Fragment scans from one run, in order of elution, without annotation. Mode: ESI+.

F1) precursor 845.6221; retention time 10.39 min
strong (>30%): 845.6264
medium (5-30%): 677.5217 678.5259 679.5386 681.5571 682.5549
weak (<5%): 223.0685 309.2867 355.0832 680.5439 683.5483 703.5290 704.5410 725.5188 775.4348 841.9193 842.2629

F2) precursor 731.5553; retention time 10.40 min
strong (>30%): 731.5558
medium (5-30%): 728.5641
weak (<5%): 90.9778 241.2507 277.2176 283.2690 284.2751 419.2672 420.2573 493.0495 677.5311 699.5039 700.4999 729.4256 729.4703 729.5590

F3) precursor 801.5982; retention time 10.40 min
strong (>30%): 801.5989
weak (<5%): 309.2896 310.2900 458.2794 681.5645 682.5684 703.5460 740.5338 741.5330 742.5349 798.4838

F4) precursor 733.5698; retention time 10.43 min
strong (>30%): 731.5561 733.5711
weak (<5%): 80.9477 419.2631 493.3251 669.4204 677.5220 679.5397 699.5076 700.5037 701.5164 730.5839 731.4441

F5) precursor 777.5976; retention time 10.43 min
strong (>30%): 777.5986
medium (5-30%): 775.5796
weak (<5%): 133.0910 239.1006 268.0015 281.0562 309.2782 355.0733 356.0828 537.3490 662.4531 713.4601 714.4540 774.4470 774.6657 775.4435

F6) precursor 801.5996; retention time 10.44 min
strong (>30%): 801.5988
weak (<5%): 206.8969 309.2934 310.2878 740.5300 741.5364 798.5966

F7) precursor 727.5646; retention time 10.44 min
strong (>30%): 727.5591
medium (5-30%): 165.0919 233.1938 277.2206 283.2672 449.2925
weak (<5%): 450.2997 493.3266 499.3827 669.4338 673.5141 685.4461 725.5111

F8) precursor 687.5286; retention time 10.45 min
strong (>30%): 687.5292
weak (<5%): 449.2981 684.5097 685.3798 685.4415

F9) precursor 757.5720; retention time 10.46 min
strong (>30%): 757.5713
weak (<5%): 216.9306 255.2152 310.2884 419.2573 696.5937 699.5051 700.5076 701.5107 703.5444

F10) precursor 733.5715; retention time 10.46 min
strong (>30%): 731.5527 733.5732
medium (5-30%): 419.2628 673.4919 674.4897 677.5193 699.5059 700.5071
weak (<5%): 80.9491 187.0409 309.2811 493.3200 651.5059 669.4277 675.4999 678.5312 679.5407 701.5230 731.1660 731.4545

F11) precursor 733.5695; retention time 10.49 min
strong (>30%): 733.5698
medium (5-30%): 673.4882 674.4981 699.5047 700.5109
weak (<5%): 80.9509 277.2197 417.2453 419.2472 493.3250 499.3798 500.3834 651.4918 675.4896 677.5254 678.5201 701.5122 730.4330 731.4397 731.5547

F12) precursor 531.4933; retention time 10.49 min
strong (>30%): 531.4965
medium (5-30%): 277.2234
weak (<5%): 89.0617 133.0884 529.4172

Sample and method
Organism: Homo sapiens
Mass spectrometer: maXis
Preparation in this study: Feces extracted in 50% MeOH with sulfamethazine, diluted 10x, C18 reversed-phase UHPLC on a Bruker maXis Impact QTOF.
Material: feces
Method: C18 RP-UHPLC, Bruker maXis Impact
Extract: 50% methanol
Treatment: with buffer
Clinical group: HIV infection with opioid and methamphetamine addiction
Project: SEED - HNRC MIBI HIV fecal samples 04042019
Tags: CMI, SEED, HIV, fecal, Human
Repository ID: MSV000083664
